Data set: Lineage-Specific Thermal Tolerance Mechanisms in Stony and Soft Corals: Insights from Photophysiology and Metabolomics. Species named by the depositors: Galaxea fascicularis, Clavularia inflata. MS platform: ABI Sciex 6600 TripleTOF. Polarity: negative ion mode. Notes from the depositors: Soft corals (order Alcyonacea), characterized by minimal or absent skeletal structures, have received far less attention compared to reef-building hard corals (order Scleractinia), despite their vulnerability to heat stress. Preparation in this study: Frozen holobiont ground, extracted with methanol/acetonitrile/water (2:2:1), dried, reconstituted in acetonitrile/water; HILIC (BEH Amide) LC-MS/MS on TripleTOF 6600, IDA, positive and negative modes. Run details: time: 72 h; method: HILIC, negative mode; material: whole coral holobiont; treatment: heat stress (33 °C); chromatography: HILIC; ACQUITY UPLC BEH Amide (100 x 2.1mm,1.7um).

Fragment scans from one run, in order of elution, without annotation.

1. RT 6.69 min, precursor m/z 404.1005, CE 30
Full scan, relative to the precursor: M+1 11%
- top, >60%: 61.988
- low, <5%: 61.801,59.012

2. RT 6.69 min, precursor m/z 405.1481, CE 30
- top, >60%: 61.988,59.015
- mid, 5-25%: 100.038,89.024

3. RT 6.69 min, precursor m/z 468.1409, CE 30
- top, >60%: 61.989

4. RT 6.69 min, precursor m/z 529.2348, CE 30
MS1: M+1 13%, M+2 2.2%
- top, >60%: 428.945,127.051
- high, 25-60%: 253.098,128.035,59.013
- mid, 5-25%: 511.225,145.062,61.987

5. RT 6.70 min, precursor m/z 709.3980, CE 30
- top, >60%: 709.407
- high, 25-60%: 709.381
- mid, 5-25%: 709.443,709.351,709.307

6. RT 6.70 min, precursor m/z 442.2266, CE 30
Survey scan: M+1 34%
- top, >60%: 412.214
- mid, 5-25%: 442.227,59.012

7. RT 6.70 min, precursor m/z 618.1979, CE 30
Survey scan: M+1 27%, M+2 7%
- top, >60%: 61.988
- high, 25-60%: 558.149,141.014

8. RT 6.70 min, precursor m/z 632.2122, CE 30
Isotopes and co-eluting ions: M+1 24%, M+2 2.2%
- top, >60%: 61.988
- high, 25-60%: 632.211
- mid, 5-25%: 602.331
- low, <5%: 119.034

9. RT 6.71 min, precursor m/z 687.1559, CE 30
- top, >60%: 116.928
- high, 25-60%: 141.011
- mid, 5-25%: 669.362

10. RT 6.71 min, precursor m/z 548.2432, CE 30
- top, >60%: 548.245
- high, 25-60%: 530.237,518.237
- mid, 5-25%: 460.253,275.128,131.048

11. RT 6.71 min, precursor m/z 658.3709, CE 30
- top, >60%: 614.344
- high, 25-60%: 570.327,526.290
- mid, 5-25%: 640.299,636.309,623.291,526.275
- low, <5%: 141.017,61.989

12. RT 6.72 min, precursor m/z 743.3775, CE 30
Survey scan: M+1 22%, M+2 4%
- top, >60%: 743.379
- low, <5%: 725.370,663.057,265.149

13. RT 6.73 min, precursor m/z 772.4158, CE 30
- top, >60%: 772.424
- mid, 5-25%: 728.399
- low, <5%: 763.361,754.424,754.360,719.355,710.520,709.380,688.875,688.326,616.172,227.066,141.017,59.014

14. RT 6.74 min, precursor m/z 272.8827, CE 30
- top, >60%: 116.930

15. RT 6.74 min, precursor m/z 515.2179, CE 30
- top, >60%: 480.211
- high, 25-60%: 497.251,438.210,369.164
- mid, 5-25%: 497.274,497.229,480.226,370.139,272.159,272.136,224.061,216.094,173.099,131.085,128.031,96.010
- low, <5%: 145.059

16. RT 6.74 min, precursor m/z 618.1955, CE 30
- top, >60%: 618.201,574.296,350.160,61.987

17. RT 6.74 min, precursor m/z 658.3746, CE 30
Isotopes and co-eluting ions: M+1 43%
- top, >60%: 658.382,614.359
- high, 25-60%: 570.329
- mid, 5-25%: 649.331,570.309,526.303
- low, <5%: 640.368,614.326,61.988

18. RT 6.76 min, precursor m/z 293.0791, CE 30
- top, >60%: 128.037
- high, 25-60%: 214.908,164.043,71.038
- mid, 5-25%: 221.160,221.148,62.990,59.013

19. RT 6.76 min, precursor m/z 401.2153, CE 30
- top, >60%: 197.081,159.028,89.026,59.012
- high, 25-60%: 241.079,227.113,128.034,128.029,61.987
- mid, 5-25%: 71.015

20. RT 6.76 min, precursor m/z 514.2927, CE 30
- top, >60%: 514.299
- mid, 5-25%: 257.161
- low, <5%: 496.286,477.917,470.317,72.009,61.988

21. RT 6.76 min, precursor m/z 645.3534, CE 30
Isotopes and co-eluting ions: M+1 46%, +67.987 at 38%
- top, >60%: 645.352
- mid, 5-25%: 615.337

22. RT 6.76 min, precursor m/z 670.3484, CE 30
- top, >60%: 670.350

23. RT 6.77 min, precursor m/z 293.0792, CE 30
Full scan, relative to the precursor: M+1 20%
- top, >60%: 221.148,128.036
- high, 25-60%: 256.953,232.931,214.912,185.098,167.082,164.036,149.014,100.041
- mid, 5-25%: 274.875,220.149,184.048,118.926,116.930,115.026,86.025,62.993

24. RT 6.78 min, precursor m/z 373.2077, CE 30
- top, >60%: 145.098
- high, 25-60%: 319.073,166.088,59.014
- mid, 5-25%: 355.194,328.855,311.207,288.890,272.912,248.976,244.171,244.161,233.041,227.110,221.043,200.177,112.038,61.989

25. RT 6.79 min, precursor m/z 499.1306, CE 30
- top, >60%: 499.129
- mid, 5-25%: 439.113
- low, <5%: 481.122,454.848,436.804,174.013

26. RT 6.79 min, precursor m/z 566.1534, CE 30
- top, >60%: 61.988
- high, 25-60%: 548.204
- mid, 5-25%: 179.053,161.044,141.018,113.023
- low, <5%: 503.285,494.225,131.032,96.006,59.013,45.993

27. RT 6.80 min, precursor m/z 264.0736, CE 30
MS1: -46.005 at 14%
- top, >60%: 85.032,74.024

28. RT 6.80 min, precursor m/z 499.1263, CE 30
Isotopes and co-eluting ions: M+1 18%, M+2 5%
- top, >60%: 499.129
- mid, 5-25%: 439.106,439.084
- low, <5%: 113.024,59.015

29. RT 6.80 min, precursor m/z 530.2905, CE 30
- top, >60%: 530.292,512.224,96.959
- high, 25-60%: 265.145
- mid, 5-25%: 456.228,253.084

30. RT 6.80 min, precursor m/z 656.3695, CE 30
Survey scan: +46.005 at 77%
- top, >60%: 96.957
- high, 25-60%: 216.913

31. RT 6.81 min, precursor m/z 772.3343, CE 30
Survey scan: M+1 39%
- top, >60%: 772.338
- high, 25-60%: 754.325
- low, <5%: 736.312,695.289,597.291,451.217

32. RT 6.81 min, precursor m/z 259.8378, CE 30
- top, >60%: 179.882
- mid, 5-25%: 99.924
- low, <5%: 115.923

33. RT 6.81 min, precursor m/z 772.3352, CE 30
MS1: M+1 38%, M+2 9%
- top, >60%: 772.342
- high, 25-60%: 754.331
- mid, 5-25%: 754.306,736.317
- low, <5%: 754.274,695.291,677.293,615.304,597.297,576.721,469.248,451.203

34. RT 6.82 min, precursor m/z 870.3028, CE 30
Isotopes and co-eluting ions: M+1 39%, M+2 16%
- top, >60%: 772.336
- mid, 5-25%: 870.303,754.325
- low, <5%: 772.398,769.888,754.353,736.319

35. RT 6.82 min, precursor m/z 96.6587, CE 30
- top, >60%: 79.959

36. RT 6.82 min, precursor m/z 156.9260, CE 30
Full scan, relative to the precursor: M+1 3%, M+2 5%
- top, >60%: 79.959,76.969
- high, 25-60%: 96.961,59.016
- mid, 5-25%: 114.939

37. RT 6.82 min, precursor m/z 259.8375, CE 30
- top, >60%: 179.883
- mid, 5-25%: 99.926
- low, <5%: 179.320,115.920

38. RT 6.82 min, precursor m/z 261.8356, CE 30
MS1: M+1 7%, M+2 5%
- top, >60%: 181.884,179.881
- mid, 5-25%: 230.628,99.922

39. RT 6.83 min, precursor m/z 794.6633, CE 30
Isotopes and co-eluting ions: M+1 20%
- top, >60%: 598.731
- high, 25-60%: 696.685,598.698
- mid, 5-25%: 696.708,500.749

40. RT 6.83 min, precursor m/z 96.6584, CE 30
- top, >60%: 79.959

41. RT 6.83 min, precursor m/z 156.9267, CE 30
- top, >60%: 156.930,76.972,59.013
- high, 25-60%: 61.017

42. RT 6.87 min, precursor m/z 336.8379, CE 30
- top, >60%: 238.893,96.958
- mid, 5-25%: 276.840,274.874,256.877,254.858,238.878,216.907,216.896,158.921,136.937
- low, <5%: 136.949

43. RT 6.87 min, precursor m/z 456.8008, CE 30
- top, >60%: 358.829,216.910,96.959
- high, 25-60%: 396.781,238.889
- mid, 5-25%: 374.790,336.849

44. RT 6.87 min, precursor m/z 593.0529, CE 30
- top, >60%: 495.095,346.068
- mid, 5-25%: 348.088,314.099,296.093
- low, <5%: 380.067,380.054,380.040,296.083,245.057,96.955

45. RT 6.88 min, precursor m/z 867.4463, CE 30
- top, >60%: 867.459
- high, 25-60%: 867.489,867.431
- mid, 5-25%: 867.382

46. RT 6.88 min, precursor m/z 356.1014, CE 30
- top, >60%: 279.033
- high, 25-60%: 146.048,96.961

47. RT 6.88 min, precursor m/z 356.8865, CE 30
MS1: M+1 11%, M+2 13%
- top, >60%: 96.959

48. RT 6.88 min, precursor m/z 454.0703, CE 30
- top, >60%: 356.111
- high, 25-60%: 96.956
- mid, 5-25%: 128.035,96.963

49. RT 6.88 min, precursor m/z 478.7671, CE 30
- top, >60%: 238.894
- mid, 5-25%: 380.817,358.826,260.884

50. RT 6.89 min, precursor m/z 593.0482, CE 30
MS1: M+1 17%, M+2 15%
- top, >60%: 495.085,346.073
- high, 25-60%: 314.099
- mid, 5-25%: 380.059,348.087,296.088
- low, <5%: 227.072,175.022,96.956

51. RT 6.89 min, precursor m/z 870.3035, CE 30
- top, >60%: 772.334
- high, 25-60%: 754.316
- mid, 5-25%: 597.284

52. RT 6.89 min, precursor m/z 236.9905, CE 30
- top, >60%: 158.959
- mid, 5-25%: 176.972,156.928,136.940,116.929,114.970

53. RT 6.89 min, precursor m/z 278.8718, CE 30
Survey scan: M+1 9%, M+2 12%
- top, >60%: 260.862
- low, <5%: 183.226,183.210,182.970,182.965,182.074,182.004,181.039,180.785,180.188,179.046,78.962

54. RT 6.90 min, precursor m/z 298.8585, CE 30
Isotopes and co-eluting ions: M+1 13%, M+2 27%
- top, >60%: 280.848
- low, <5%: 260.867,218.890,96.958

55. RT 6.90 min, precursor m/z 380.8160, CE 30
- top, >60%: 260.873
- high, 25-60%: 300.846,238.889,78.960
- mid, 5-25%: 96.965

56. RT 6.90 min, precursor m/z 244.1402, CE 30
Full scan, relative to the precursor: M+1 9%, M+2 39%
- top, >60%: 158.129,96.958

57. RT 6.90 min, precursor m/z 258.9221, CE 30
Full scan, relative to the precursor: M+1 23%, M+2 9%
- top, >60%: 158.917
- high, 25-60%: 240.913

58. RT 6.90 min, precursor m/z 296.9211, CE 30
- top, >60%: 96.961
- mid, 5-25%: 198.949,156.926,79.957

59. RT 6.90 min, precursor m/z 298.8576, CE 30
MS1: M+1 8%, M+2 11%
- top, >60%: 280.848
- low, <5%: 298.856,218.892

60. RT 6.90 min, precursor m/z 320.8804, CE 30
- top, >60%: 260.859
- mid, 5-25%: 260.885
- low, <5%: 158.926,96.963
